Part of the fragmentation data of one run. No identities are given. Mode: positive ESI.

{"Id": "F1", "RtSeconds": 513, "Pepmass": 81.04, "msms": [[53.9977, 28], [54.0342, 100]]}

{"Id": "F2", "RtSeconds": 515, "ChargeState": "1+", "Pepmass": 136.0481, "msms": [[69.0345, 4], [86.9432, 4], [91.0543, 9], [95.0600, 100], [136.0482, 8]]}

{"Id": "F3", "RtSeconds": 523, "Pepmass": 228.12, "msms": [[70.0649, 2], [86.0711, 4], [114.0656, 100], [115.0623, 15], [115.0694, 78]]}

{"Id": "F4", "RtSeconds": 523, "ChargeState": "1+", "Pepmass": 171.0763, "msms": [[57.0573, 3], [68.0496, 5], [81.0446, 4], [95.0602, 39], [96.0685, 87], [97.0758, 14], [125.0706, 46], [125.1077, 24], [171.0773, 100]]}

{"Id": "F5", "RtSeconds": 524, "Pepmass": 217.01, "msms": [[62.9294, 39], [72.0810, 4], [112.0510, 5], [122.9615, 14], [123.9822, 6], [166.0040, 3], [175.9878, 4], [193.9979, 100], [217.0134, 20]]}

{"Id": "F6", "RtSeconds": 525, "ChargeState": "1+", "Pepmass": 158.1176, "msms": [[56.0497, 2], [58.0655, 7], [70.0649, 9], [84.0809, 3], [98.0601, 13], [98.0960, 8], [112.0757, 2], [112.1117, 8], [116.0710, 7], [158.1175, 100]]}

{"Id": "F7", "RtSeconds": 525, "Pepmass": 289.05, "msms": [[62.9294, 59], [112.0509, 8], [113.0601, 3], [114.0656, 7], [122.9616, 21], [123.9816, 11], [166.0040, 3], [193.9980, 100], [217.0137, 11], [289.0477, 62]]}

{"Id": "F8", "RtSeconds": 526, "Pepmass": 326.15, "msms": [[114.0668, 3], [124.0511, 19], [142.0608, 5], [149.0453, 4], [167.0554, 14], [194.1029, 100], [212.0958, 3], [213.0988, 8]]}

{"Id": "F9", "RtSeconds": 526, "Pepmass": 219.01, "msms": [[64.9274, 47], [84.0444, 6], [85.0285, 3], [86.0316, 6], [110.0607, 2], [112.0509, 3], [124.9590, 11], [125.9802, 5], [195.9968, 100], [219.0130, 18]]}

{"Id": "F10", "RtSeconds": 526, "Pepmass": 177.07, "msms": [[106.0650, 2], [112.0388, 20], [134.0595, 2], [136.0485, 100], [149.0712, 3]]}

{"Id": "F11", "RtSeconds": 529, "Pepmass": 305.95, "msms": [[62.9294, 59], [113.0601, 15], [122.9615, 16], [187.8824, 41], [188.0345, 6], [193.9980, 100], [217.0137, 9], [265.0711, 13], [282.9330, 100], [283.0825, 10]]}

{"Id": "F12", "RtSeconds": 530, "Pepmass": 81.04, "msms": [[50.8982, 2], [53.9977, 25], [54.0342, 100], [62.9061, 2]]}

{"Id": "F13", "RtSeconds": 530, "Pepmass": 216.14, "msms": [[72.0810, 100], [73.0839, 67], [162.8661, 4], [216.1431, 15]]}

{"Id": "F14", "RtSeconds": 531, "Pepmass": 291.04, "msms": [[64.9275, 49], [112.0509, 5], [124.9592, 18], [125.9802, 9], [153.9741, 4], [168.0016, 5], [177.9847, 5], [195.9970, 100], [219.0136, 11], [291.0435, 59]]}

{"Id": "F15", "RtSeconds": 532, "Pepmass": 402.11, "msms": [[62.9293, 39], [112.0509, 4], [114.0667, 11], [122.9614, 17], [123.9818, 4], [175.9899, 3], [193.9978, 92], [217.0136, 9], [289.0473, 100], [289.0803, 3]]}

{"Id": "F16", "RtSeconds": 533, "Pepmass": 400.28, "msms": [[51.0771, 3], [110.0597, 6], [114.0669, 100], [193.1348, 16], [287.0529, 38], [305.0656, 5], [365.2104, 6]]}

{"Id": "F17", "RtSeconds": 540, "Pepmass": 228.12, "msms": [[86.0712, 4], [114.0656, 100], [115.0623, 14], [115.0694, 82]]}

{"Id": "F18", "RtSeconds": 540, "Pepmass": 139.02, "msms": [[56.9651, 100], [95.0679, 6], [96.0442, 5], [97.0421, 3], [97.0478, 20]]}

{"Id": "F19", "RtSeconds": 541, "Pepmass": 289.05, "msms": [[62.9294, 43], [112.0509, 6], [114.0656, 76], [122.9615, 18], [123.9817, 9], [151.9766, 5], [175.9862, 4], [193.9979, 100], [217.0135, 13], [289.0475, 60]]}

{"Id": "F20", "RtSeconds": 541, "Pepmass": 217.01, "msms": [[62.9293, 43], [70.0650, 3], [112.0508, 5], [122.9614, 14], [123.9818, 7], [136.9770, 3], [151.9767, 3], [175.9876, 3], [193.9980, 100], [217.0136, 17]]}

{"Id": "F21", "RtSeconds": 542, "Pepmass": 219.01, "msms": [[64.9274, 49], [112.0508, 4], [123.9647, 2], [124.9590, 12], [125.9800, 7], [195.9966, 100], [219.0130, 14]]}

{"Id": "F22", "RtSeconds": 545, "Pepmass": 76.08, "msms": [[58.0655, 100], [59.0734, 57]]}

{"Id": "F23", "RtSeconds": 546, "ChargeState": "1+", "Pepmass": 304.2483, "msms": [[53.0027, 5], [55.0544, 12], [69.0700, 76], [83.0857, 3], [85.0285, 8], [111.1164, 100], [127.0398, 5], [128.0423, 6], [199.1685, 11]]}

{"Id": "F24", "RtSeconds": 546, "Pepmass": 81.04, "msms": [[53.9978, 35], [54.0343, 100]]}

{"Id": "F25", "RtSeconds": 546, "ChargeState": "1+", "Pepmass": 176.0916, "msms": [[55.0182, 31], [56.0497, 25], [70.0653, 34], [71.0491, 3], [98.0599, 100], [112.0757, 15], [116.0708, 76], [130.0656, 13], [140.0695, 4], [158.0808, 60]]}

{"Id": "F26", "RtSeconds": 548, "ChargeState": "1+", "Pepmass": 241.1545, "msms": [[57.0336, 2], [58.0656, 28], [70.0649, 5], [84.0810, 14], [98.0960, 2], [125.1076, 4], [128.1070, 2], [171.1134, 5], [196.0960, 4], [241.1531, 100]]}

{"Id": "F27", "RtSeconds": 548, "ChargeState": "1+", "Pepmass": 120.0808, "msms": [[53.0389, 5], [58.0656, 79], [72.0811, 36], [74.0601, 5], [91.0543, 21], [93.0700, 10], [102.0919, 5], [103.0545, 72], [104.1245, 5], [120.0812, 100]]}

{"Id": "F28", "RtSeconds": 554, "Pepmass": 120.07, "msms": [[58.0655, 100], [72.0810, 3], [74.0601, 3], [102.0547, 3], [103.0545, 4], [103.0624, 7]]}

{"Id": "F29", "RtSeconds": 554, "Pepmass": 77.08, "msms": [[59.0687, 100], [60.0765, 63], [77.0788, 24]]}

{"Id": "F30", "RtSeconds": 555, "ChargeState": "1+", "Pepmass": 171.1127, "msms": [[57.0575, 10], [72.0446, 5], [81.0446, 3], [84.0445, 10], [84.0812, 8], [108.0805, 8], [125.0706, 4], [125.1076, 100], [130.0502, 5], [171.1133, 79]]}

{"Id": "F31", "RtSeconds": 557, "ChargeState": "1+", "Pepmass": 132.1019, "msms": [[58.0656, 48], [59.0731, 18], [84.0809, 5], [86.0603, 11], [86.0959, 4], [88.0752, 5], [114.0912, 19], [132.1024, 100]]}

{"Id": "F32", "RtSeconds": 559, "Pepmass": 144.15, "msms": [[58.0656, 100], [84.0810, 85], [98.0960, 13], [102.0549, 12]]}

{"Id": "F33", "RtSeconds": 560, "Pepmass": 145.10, "msms": [[58.0656, 9], [59.0687, 6], [62.9294, 93], [84.0807, 4], [85.0843, 11], [103.9553, 6], [121.9665, 100]]}

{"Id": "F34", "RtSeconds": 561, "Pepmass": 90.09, "msms": [[70.0654, 11], [72.0810, 100], [90.0911, 44]]}

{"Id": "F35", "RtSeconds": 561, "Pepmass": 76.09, "msms": [[58.0654, 100], [59.0730, 60]]}

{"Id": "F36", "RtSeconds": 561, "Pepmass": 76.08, "msms": [[58.0654, 100], [59.0734, 59]]}

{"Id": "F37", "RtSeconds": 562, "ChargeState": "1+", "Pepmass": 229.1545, "msms": [[58.0656, 10], [60.0810, 5], [68.0496, 3], [70.0650, 62], [96.0808, 7], [114.0550, 6], [114.0910, 3], [116.0709, 2], [142.0864, 29], [229.1529, 100]]}

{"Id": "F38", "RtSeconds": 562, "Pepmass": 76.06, "msms": [[58.0654, 100], [59.0730, 58]]}

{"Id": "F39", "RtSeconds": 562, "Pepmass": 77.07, "msms": [[59.0688, 100], [60.0766, 65], [77.0724, 4]]}

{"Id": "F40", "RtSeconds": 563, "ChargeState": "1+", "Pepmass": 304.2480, "msms": [[53.0027, 7], [55.0546, 13], [67.0543, 2], [69.0698, 80], [71.0491, 2], [83.0857, 2], [85.0285, 6], [111.1172, 100], [128.0710, 7], [199.1680, 10]]}

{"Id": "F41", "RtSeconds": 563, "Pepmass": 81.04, "msms": [[53.9145, 2], [53.9977, 33], [54.0342, 100]]}

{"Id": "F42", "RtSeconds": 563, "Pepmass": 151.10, "msms": [[58.0655, 33], [59.0730, 26], [76.0758, 100]]}

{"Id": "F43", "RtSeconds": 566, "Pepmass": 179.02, "msms": [[58.0654, 61], [62.9293, 5], [96.9577, 8], [102.9523, 4], [104.9680, 19], [119.1223, 4], [119.9911, 38], [138.0492, 6], [156.0089, 100], [166.9267, 4]]}

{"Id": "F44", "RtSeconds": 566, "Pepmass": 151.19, "msms": [[58.0655, 29], [59.0730, 24], [76.0758, 100]]}

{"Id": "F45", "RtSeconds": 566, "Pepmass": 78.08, "msms": [[58.0655, 100], [59.0731, 63], [60.0659, 5], [60.0722, 17], [61.0736, 5], [61.0800, 13], [78.0799, 30]]}

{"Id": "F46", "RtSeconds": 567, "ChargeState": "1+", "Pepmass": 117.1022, "msms": [[58.0655, 93], [59.0730, 52], [76.0759, 100]]}

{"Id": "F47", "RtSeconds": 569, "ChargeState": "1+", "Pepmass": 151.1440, "msms": [[58.0655, 31], [59.0731, 27], [76.0758, 100]]}

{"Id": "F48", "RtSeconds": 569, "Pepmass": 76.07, "msms": [[58.0654, 100], [59.0734, 60]]}

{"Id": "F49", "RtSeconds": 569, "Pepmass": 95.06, "msms": [[53.9978, 100], [54.0343, 51], [68.0496, 5], [95.0601, 56]]}

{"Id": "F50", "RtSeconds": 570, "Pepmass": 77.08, "msms": [[59.0688, 100], [60.0766, 67], [77.0788, 32]]}

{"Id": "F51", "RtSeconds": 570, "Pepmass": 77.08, "msms": [[59.0688, 100], [60.0766, 71], [77.0789, 30]]}

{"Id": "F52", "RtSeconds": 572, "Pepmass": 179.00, "msms": [[58.0655, 57], [59.0734, 4], [90.9159, 11], [104.9679, 26], [119.9913, 37], [122.9783, 7], [136.9938, 3], [137.9969, 3], [156.0071, 100], [160.9937, 3]]}

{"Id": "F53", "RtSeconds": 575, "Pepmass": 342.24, "msms": [[58.0655, 44], [59.0731, 31], [59.1354, 2], [59.1393, 2], [61.3808, 3], [69.6616, 2], [76.0758, 100], [78.8249, 3], [142.2326, 2]]}

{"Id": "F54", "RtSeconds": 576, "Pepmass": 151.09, "msms": [[58.0655, 31], [59.0730, 25], [76.0758, 100]]}

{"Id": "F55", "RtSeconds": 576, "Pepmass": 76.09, "msms": [[58.0654, 100], [59.0733, 60]]}

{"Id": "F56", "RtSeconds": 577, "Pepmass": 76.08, "msms": [[58.0654, 100], [59.0734, 61]]}

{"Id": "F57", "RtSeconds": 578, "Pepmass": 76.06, "msms": [[58.0654, 100], [59.0734, 58]]}

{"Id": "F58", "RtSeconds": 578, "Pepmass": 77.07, "msms": [[59.0687, 100], [60.0765, 65]]}

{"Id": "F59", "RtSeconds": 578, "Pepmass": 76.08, "msms": [[58.0654, 100], [59.0734, 61]]}

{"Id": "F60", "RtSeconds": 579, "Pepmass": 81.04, "msms": [[53.9980, 25], [54.0341, 100], [79.0623, 3]]}

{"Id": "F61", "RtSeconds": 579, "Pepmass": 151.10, "msms": [[58.0655, 29], [59.0730, 23], [76.0758, 100]]}

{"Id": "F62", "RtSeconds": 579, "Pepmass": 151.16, "msms": [[58.0654, 32], [59.0734, 24], [76.0758, 100]]}

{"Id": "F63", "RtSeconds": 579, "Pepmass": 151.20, "msms": [[58.0654, 31], [59.0734, 25], [76.0758, 100]]}

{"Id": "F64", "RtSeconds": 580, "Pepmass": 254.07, "msms": [[90.9159, 3], [100.9364, 2], [102.9523, 3], [104.9677, 20], [119.9912, 33], [136.9937, 2], [160.9937, 3], [179.0038, 100], [219.8024, 2]]}

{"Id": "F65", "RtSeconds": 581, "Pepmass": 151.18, "msms": [[58.0655, 28], [59.0730, 24], [76.0758, 100]]}

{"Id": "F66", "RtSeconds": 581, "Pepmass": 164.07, "msms": [[58.9981, 3], [80.8898, 3], [82.0137, 6], [95.0564, 3], [100.0239, 100], [113.0896, 3], [118.0345, 71], [123.0404, 15], [141.0510, 5], [164.0713, 21]]}

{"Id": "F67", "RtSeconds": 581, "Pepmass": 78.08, "msms": [[58.0655, 100], [59.0731, 60], [60.0660, 6], [60.0722, 18], [61.0738, 5], [61.0800, 12], [78.0798, 30]]}

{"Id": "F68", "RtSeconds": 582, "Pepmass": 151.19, "msms": [[58.0655, 31], [59.0730, 27], [76.0758, 100]]}

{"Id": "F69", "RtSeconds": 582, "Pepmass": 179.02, "msms": [[58.0655, 29], [90.9159, 29], [100.9366, 14], [102.9523, 20], [104.9681, 78], [119.9915, 100], [122.9782, 20], [136.9938, 15], [156.0073, 50], [160.9935, 11]]}

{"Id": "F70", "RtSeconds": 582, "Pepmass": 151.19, "msms": [[58.0654, 30], [59.0730, 23], [76.0758, 100]]}

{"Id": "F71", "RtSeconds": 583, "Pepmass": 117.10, "msms": [[58.0654, 91], [59.0734, 52], [76.0758, 100]]}

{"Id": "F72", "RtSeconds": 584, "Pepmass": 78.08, "msms": [[58.0655, 100], [59.0731, 64], [60.0655, 6], [60.0722, 18], [61.0737, 5], [61.0800, 12], [78.0799, 28]]}

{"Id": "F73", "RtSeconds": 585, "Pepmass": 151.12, "msms": [[58.0655, 36], [59.0730, 31], [76.0759, 100]]}

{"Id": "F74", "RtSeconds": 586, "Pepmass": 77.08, "msms": [[59.0687, 100], [60.0765, 69], [77.0788, 32]]}

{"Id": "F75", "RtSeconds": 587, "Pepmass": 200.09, "msms": [[55.0294, 4], [69.0698, 11], [72.0554, 4], [124.0498, 3], [125.0545, 10], [139.0702, 11], [143.0648, 6], [157.0718, 16], [158.0763, 27], [182.0761, 100]]}

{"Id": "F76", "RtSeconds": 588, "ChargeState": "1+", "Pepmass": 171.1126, "msms": [[57.0574, 11], [72.0443, 3], [84.0443, 3], [84.0810, 17], [108.0804, 11], [110.0836, 2], [125.1076, 100], [130.0865, 4], [154.0864, 4], [171.1132, 82]]}

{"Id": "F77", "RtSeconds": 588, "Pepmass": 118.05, "msms": [[58.0655, 100], [59.0731, 61]]}

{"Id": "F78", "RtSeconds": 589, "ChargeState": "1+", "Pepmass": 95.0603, "msms": [[53.9976, 93], [54.0342, 62], [68.0496, 20], [84.0377, 3], [95.0608, 100]]}

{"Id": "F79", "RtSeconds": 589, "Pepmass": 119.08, "msms": [[58.0655, 76], [59.0686, 100], [59.0729, 41], [60.0704, 8], [60.0766, 63]]}

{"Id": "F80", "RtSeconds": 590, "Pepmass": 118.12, "msms": [[58.0655, 100], [59.0731, 64]]}

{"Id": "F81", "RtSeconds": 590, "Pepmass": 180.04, "msms": [[56.9651, 100], [93.0443, 7], [97.9912, 8], [104.9680, 8], [105.9717, 6], [116.0021, 15], [119.9914, 9], [120.9949, 12], [121.0394, 8], [139.0496, 15]]}

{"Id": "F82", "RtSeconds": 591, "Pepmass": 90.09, "msms": [[70.0649, 12], [72.0810, 100], [90.0911, 49]]}

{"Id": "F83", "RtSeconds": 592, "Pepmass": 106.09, "msms": [[58.0656, 100], [88.0762, 7], [89.0834, 11], [106.0867, 52]]}

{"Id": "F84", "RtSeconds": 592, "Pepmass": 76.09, "msms": [[58.0655, 100], [59.0734, 63]]}

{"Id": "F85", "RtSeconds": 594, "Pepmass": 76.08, "msms": [[58.0655, 100], [59.0734, 63]]}

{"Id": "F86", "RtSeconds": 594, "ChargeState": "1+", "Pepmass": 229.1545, "msms": [[58.0656, 10], [60.0811, 4], [68.0496, 3], [70.0650, 67], [96.0809, 7], [114.0554, 5], [114.0910, 2], [124.0761, 3], [142.0865, 29], [229.1530, 100]]}

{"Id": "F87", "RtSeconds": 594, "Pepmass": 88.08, "msms": [[58.0654, 5], [70.0649, 100], [71.0491, 5]]}

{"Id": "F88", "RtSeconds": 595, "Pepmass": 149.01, "msms": [[59.0493, 29], [62.9293, 57], [73.0649, 29], [125.9974, 100]]}

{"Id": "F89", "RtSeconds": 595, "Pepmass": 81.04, "msms": [[53.9977, 33], [54.0343, 100], [63.8832, 3]]}

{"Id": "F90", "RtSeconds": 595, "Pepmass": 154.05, "msms": [[80.0492, 13], [81.0335, 2], [96.0444, 11], [108.0441, 2], [109.0526, 25], [110.0596, 1], [126.0554, 10], [136.0389, 7], [141.0416, 5], [154.0502, 100]]}

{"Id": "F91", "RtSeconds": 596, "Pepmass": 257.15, "msms": [[74.0965, 14], [114.0887, 2], [140.0679, 100], [212.0957, 13], [257.1486, 6]]}

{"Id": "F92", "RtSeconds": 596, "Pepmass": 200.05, "msms": [[56.9651, 100], [69.0699, 6], [70.0732, 7], [112.1207, 19], [116.9969, 25], [135.0081, 81], [153.0182, 11], [158.0247, 9], [177.0308, 26], [182.0758, 20]]}

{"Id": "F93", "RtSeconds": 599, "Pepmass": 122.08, "msms": [[61.0398, 100], [62.0370, 38], [62.0430, 60]]}

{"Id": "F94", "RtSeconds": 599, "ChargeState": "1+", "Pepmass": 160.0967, "msms": [[58.0655, 5], [70.0654, 6], [72.0810, 7], [83.0728, 6], [84.0809, 6], [98.0967, 25], [114.0910, 19], [116.0472, 13], [142.0864, 11], [160.0964, 100]]}

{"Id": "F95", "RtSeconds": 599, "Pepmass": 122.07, "msms": [[61.0397, 100], [62.0369, 37], [62.0434, 55]]}

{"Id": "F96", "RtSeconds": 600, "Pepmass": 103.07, "msms": [[61.0397, 100], [62.0370, 29], [62.0434, 51]]}

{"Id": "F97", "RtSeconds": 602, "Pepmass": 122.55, "msms": [[61.0397, 100], [62.0369, 31], [62.0434, 56], [63.0440, 22], [119.0299, 2]]}

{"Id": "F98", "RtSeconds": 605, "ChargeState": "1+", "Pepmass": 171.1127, "msms": [[55.0542, 5], [57.0575, 9], [72.0447, 15], [83.0858, 2], [84.0809, 8], [89.0707, 3], [108.0806, 13], [125.1077, 100], [154.0866, 6], [171.1134, 81]]}

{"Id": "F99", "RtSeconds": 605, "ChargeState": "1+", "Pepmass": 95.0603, "msms": [[53.9978, 100], [54.0343, 66], [68.0496, 11], [95.0601, 80]]}

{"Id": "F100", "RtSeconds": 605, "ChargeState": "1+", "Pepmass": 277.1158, "msms": [[116.0471, 52], [140.0678, 23], [160.0368, 100], [219.9758, 3]]}

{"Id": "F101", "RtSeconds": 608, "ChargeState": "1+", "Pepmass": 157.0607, "msms": [[56.0497, 2], [81.0446, 5], [82.0525, 40], [83.0606, 33], [111.0553, 100], [157.0607, 32]]}

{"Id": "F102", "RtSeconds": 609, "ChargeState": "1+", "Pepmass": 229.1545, "msms": [[58.0652, 9], [60.0811, 6], [70.0650, 62], [96.0441, 5], [96.0809, 7], [97.0476, 6], [114.0553, 4], [114.0910, 2], [142.0865, 29], [229.1531, 100]]}

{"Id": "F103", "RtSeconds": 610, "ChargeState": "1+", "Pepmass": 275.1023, "msms": [[94.0650, 26], [96.0442, 5], [110.0595, 13], [128.9542, 3], [138.0553, 100], [144.9929, 3], [234.0775, 15]]}

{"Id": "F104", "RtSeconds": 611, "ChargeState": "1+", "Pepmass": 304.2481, "msms": [[53.0026, 5], [55.0546, 11], [69.0699, 72], [111.1173, 100], [199.1676, 11]]}

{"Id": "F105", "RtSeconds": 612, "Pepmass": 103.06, "msms": [[61.0398, 100], [62.0370, 26], [62.0431, 47]]}

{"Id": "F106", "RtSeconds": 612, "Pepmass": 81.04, "msms": [[53.9978, 32], [54.0343, 100]]}

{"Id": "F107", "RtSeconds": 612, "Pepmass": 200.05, "msms": [[56.9652, 96], [69.0699, 5], [98.9867, 15], [112.1196, 5], [116.9971, 38], [135.0081, 100], [153.0180, 20], [158.0229, 10], [159.0186, 5], [177.0290, 25]]}

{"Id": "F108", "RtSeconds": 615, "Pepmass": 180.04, "msms": [[56.9652, 100], [74.9753, 2], [97.9910, 10], [105.0334, 4], [116.0021, 16], [134.0124, 2], [156.9898, 3]]}

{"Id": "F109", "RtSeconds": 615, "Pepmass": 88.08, "msms": [[70.0650, 100], [71.0685, 4], [74.1067, 4]]}

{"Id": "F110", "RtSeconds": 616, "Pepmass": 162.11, "msms": [[58.0656, 54], [59.0731, 22], [65.9252, 2], [125.0851, 2], [133.0829, 2], [135.0067, 2], [162.1116, 100]]}

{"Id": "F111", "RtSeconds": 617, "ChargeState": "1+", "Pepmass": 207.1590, "msms": [[55.0547, 16], [57.0701, 37], [89.0595, 100], [101.0964, 19], [107.0604, 8], [107.0709, 5], [124.0867, 9], [133.0858, 20], [151.0976, 6], [165.1130, 8]]}

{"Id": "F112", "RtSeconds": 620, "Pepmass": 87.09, "msms": [[53.0389, 13], [66.9727, 8], [70.0650, 100], [87.0919, 14]]}

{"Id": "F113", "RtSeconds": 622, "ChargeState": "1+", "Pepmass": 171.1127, "msms": [[55.0542, 3], [57.0575, 10], [72.0446, 8], [84.0810, 8], [89.0707, 5], [108.0806, 13], [111.0918, 3], [125.1076, 100], [154.0865, 4], [171.1133, 96]]}

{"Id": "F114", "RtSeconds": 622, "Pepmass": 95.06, "msms": [[53.9977, 88], [54.0343, 65], [68.0496, 15], [95.0600, 100]]}

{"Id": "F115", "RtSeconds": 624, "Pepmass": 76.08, "msms": [[58.0654, 100], [59.0734, 57]]}

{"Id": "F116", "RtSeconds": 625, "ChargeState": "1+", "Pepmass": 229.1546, "msms": [[58.0656, 8], [60.0811, 6], [68.0496, 2], [70.0650, 69], [96.0808, 7], [114.0553, 4], [114.0910, 2], [132.0650, 2], [142.0865, 26], [229.1563, 100]]}

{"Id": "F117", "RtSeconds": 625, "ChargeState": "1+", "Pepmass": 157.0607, "msms": [[56.0497, 3], [56.9650, 4], [81.0447, 7], [82.0526, 42], [83.0600, 36], [111.0553, 100], [111.0919, 8], [157.0607, 34]]}

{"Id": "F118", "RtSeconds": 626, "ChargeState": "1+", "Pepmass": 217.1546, "msms": [[56.0497, 7], [67.0543, 7], [69.0699, 3], [84.0811, 100], [85.0642, 5], [126.0915, 3], [130.0867, 10], [130.1218, 8], [175.1449, 8], [217.1532, 100]]}

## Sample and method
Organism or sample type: Homo sapiens
Mass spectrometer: Q Exactive
Study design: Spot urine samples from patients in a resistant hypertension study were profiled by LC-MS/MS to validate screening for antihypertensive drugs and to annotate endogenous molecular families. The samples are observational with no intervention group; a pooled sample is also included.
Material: urine
Extract: chloroform/methanol/water (1:3:1)
Clinical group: resistant hypertension patients
Smoking: ExSmoker
Method: pHILIC, Q Exactive, positive mode MS/MS
Study: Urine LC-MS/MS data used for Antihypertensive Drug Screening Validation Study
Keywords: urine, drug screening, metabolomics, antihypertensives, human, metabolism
